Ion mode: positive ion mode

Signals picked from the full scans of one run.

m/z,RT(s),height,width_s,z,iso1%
140.962,390,4.8e1,34,-,-
559.237,393,3.7e1,8,-,-
158.972,396,9.2e1,119,-,-
145.964,396,5.8e1,91,-,-
133.985,396,4.4e1,152,-,-
397.069,399,4.6e1,5,-,-
184.998,400,5.0e1,28,-,-
139.997,402,3.9e1,79,-,-
141.006,405,3.6e1,24,-,-
111.025,406,6.3e1,4,-,-
186.971,407,4.7e1,9,-,-
143.969,411,1.2e2,498,-,-
125.974,420,3.4e1,47,-,-
141.968,422,4.9e1,62,-,-
117.968,428,9.3e1,251,-,-
158.972,439,9.3e1,191,-,-
138.989,439,6.6e1,160,-,-
111.025,446,7.0e1,11,-,-
226.195,448,1.5e2,9,-,-
186.982,453,4.5e1,7,-,-
115.972,455,2.0e2,396,-,-
141.007,455,4.0e1,9,-,-
139.997,455,3.6e1,9,-,-
112.023,457,3.5e1,5,-,-
141.968,458,5.0e1,21,-,-
139.999,468,3.9e1,9,-,-
137.974,477,4.9e1,180,-,-
113.972,480,6.0e1,173,-,-
133.986,480,3.5e1,28,-,-
141.001,485,4.5e1,16,-,-
138.990,488,6.1e1,20,-,-
409.015,492,5.4e1,13,-,-
140.962,493,5.1e1,88,-,-
184.999,495,6.3e1,92,1,16
141.005,498,4.0e1,8,-,-
228.209,499,1.4e2,17,1,22
141.968,499,4.4e1,8,-,-
228.212,500,1.3e2,9,-,-
139.998,501,3.8e1,38,-,-
101.972,502,4.5e1,35,-,-
133.985,503,4.7e1,34,-,-
138.988,504,6.6e1,61,-,-
145.964,508,6.1e1,50,1,8
223.078,510,4.2e1,12,-,-
141.970,520,4.6e1,27,-,-
133.983,520,3.7e1,7,-,-
476.242,523,6.2e1,14,-,-
101.514,524,5.3e1,384,-,-
111.026,525,8.6e1,5,-,-
141.005,525,4.1e1,17,-,-
138.990,527,5.4e1,11,-,-
139.996,529,3.9e1,20,-,-
138.988,531,5.7e1,20,-,-
186.979,531,5.0e1,6,-,-
111.025,532,1.1e2,7,-,-
125.974,532,3.8e1,68,-,-
112.024,533,4.4e1,9,-,-
101.973,538,3.6e1,39,-,-
141.969,539,5.5e1,7,-,-
139.999,540,3.6e1,10,-,-
432.264,544,5.5e1,16,-,-
389.212,545,1.4e2,15,-,-
482.129,545,4.1e1,4,-,-
876.330,545,3.4e1,7,-,-
418.249,546,1.9e2,18,-,-
515.096,546,4.2e1,6,-,-
325.058,547,7.7e1,16,-,-
482.132,551,4.9e1,9,-,-
409.188,551,4.7e1,10,-,-
223.059,551,3.6e1,7,-,-
489.135,553,2.4e2,15,1,35
416.161,553,7.2e1,10,2,55
419.252,553,5.8e1,12,1,23
356.126,553,5.5e1,14,-,-
172.986,553,4.3e1,13,-,-
387.197,554,2.1e3,12,-,-
388.207,554,7.1e2,14,-,-
466.250,554,5.4e2,14,1,30
790.427,554,5.2e2,7,1,47
404.231,554,4.9e2,14,1,28
121.072,554,3.8e2,15,1,12
474.277,554,3.7e2,16,1,34
105.077,554,2.4e2,14,-,-
323.062,554,1.8e2,14,-,-
489.270,554,1.8e2,14,-,-
488.294,554,1.6e2,12,-,-
267.140,554,1.6e2,14,1,19
415.160,554,1.3e2,14,2,53
608.255,554,1.3e2,6,2,80
355.128,554,1.0e2,15,2,45
486.124,554,1.0e2,15,-,-
369.194,554,9.8e1,14,1,31
829.325,554,9.2e1,6,-,-
875.326,554,8.8e1,9,-,-
295.097,554,6.4e1,14,-,-
487.135,554,5.7e1,13,-,-
831.328,554,5.6e1,6,-,-
877.328,554,5.2e1,8,1,43
826.315,554,4.7e1,6,-,-
801.353,554,3.6e1,5,1,58
147.076,554,3.5e1,14,-,-
281.119,555,1.1e2,14,-,-
515.095,555,3.7e1,4,-,-
296.096,555,3.5e1,14,-,-
425.169,555,3.5e1,10,-,-
141.004,561,4.2e1,8,-,-
184.996,564,4.7e1,36,-,-
133.984,566,4.6e1,12,-,-
141.969,567,5.0e1,11,-,-
138.989,568,6.4e1,30,-,-
133.983,571,3.9e1,6,-,-
101.974,575,3.5e1,55,-,-
141.006,576,4.4e1,22,-,-
133.986,576,3.5e1,12,-,-
184.997,581,5.3e1,17,-,-
139.997,581,3.6e1,22,-,-
112.024,583,4.0e1,8,-,-
145.965,584,5.4e1,108,-,-
186.978,586,4.5e1,6,-,-
133.984,588,4.2e1,101,-,-
141.969,591,4.9e1,27,-,-
101.015,591,3.7e1,10,-,-
140.000,591,3.6e1,32,-,-
138.991,596,6.1e1,23,-,-
137.974,597,4.1e1,65,-,-
137.976,607,4.2e1,9,-,-
111.026,608,1.3e2,5,-,-
184.999,609,5.5e1,46,-,-
141.004,611,4.5e1,21,-,-
141.969,613,4.3e1,15,-,-
184.996,613,4.2e1,11,-,-
346.317,615,7.8e1,17,1,30
253.232,616,1.3e2,14,1,19
209.204,616,5.3e1,13,-,-
191.192,617,1.4e2,14,-,-
135.126,617,9.6e1,16,1,17
158.975,617,6.6e1,13,-,-
141.000,617,4.5e1,20,-,-
297.260,619,6.5e1,13,1,23
112.024,622,5.7e1,19,1,14
390.345,623,3.4e1,10,-,-
139.996,628,3.6e1,14,-,-
140.962,628,3.4e1,33,-,-
158.973,629,5.8e1,84,-,-
100.019,632,6.6e1,369,-,-
145.965,635,5.4e1,108,-,-
138.989,636,6.0e1,114,-,-
141.003,647,4.3e1,10,-,-
184.996,650,4.6e1,22,-,-
141.969,656,5.2e1,48,-,-
113.972,657,7.0e1,250,-,-
243.902,662,3.8e1,15,-,-
185.000,663,5.3e1,9,-,-
112.024,663,5.2e1,5,-,-
139.997,670,3.5e1,58,-,-
141.007,671,3.8e1,14,-,-
243.900,671,3.6e1,16,-,-
111.025,678,1.7e2,4,-,-
133.986,687,4.0e1,5,-,-
139.999,687,3.9e1,13,-,-
185.001,694,4.7e1,7,-,-
100.515,695,2.8e2,498,-,-
111.026,695,1.8e2,4,-,-
112.024,695,8.3e1,6,1,12
101.016,695,4.7e1,62,-,-
139.998,698,3.5e1,36,-,-
141.006,702,4.3e1,21,-,-
184.997,704,4.8e1,17,-,-
133.984,713,3.5e1,28,-,-
111.026,718,1.3e2,8,-,-
112.023,718,4.6e1,6,-,-
528.447,722,3.8e1,10,1,29
141.968,724,3.5e1,15,-,-
133.983,724,3.4e1,9,-,-
101.973,725,4.1e1,247,-,-
138.991,729,5.1e1,9,-,-
184.998,738,6.0e1,51,-,-
145.964,741,5.0e1,7,-,-
112.025,746,5.4e1,12,-,-
141.005,750,3.7e1,10,-,-
111.026,753,1.5e2,5,-,-
112.023,753,6.8e1,6,-,-
243.900,755,4.5e1,63,-,-
371.123,756,5.9e1,7,-,-
141.969,757,3.7e1,18,-,-
279.176,758,3.4e1,10,-,-
149.033,759,5.9e1,7,-,-
145.965,759,5.5e1,20,-,-
112.023,766,6.0e1,8,-,-
145.967,767,5.2e1,11,-,-
138.988,771,5.9e1,158,-,-
184.999,774,5.2e1,32,-,-
111.026,780,1.1e2,12,-,-
243.904,784,4.5e1,19,-,-
243.899,785,4.1e1,12,-,-
133.985,787,4.8e1,57,-,-
139.997,787,3.7e1,45,-,-
111.025,788,1.6e2,4,-,-
101.016,797,4.2e1,91,-,-
112.023,797,3.7e1,6,-,-
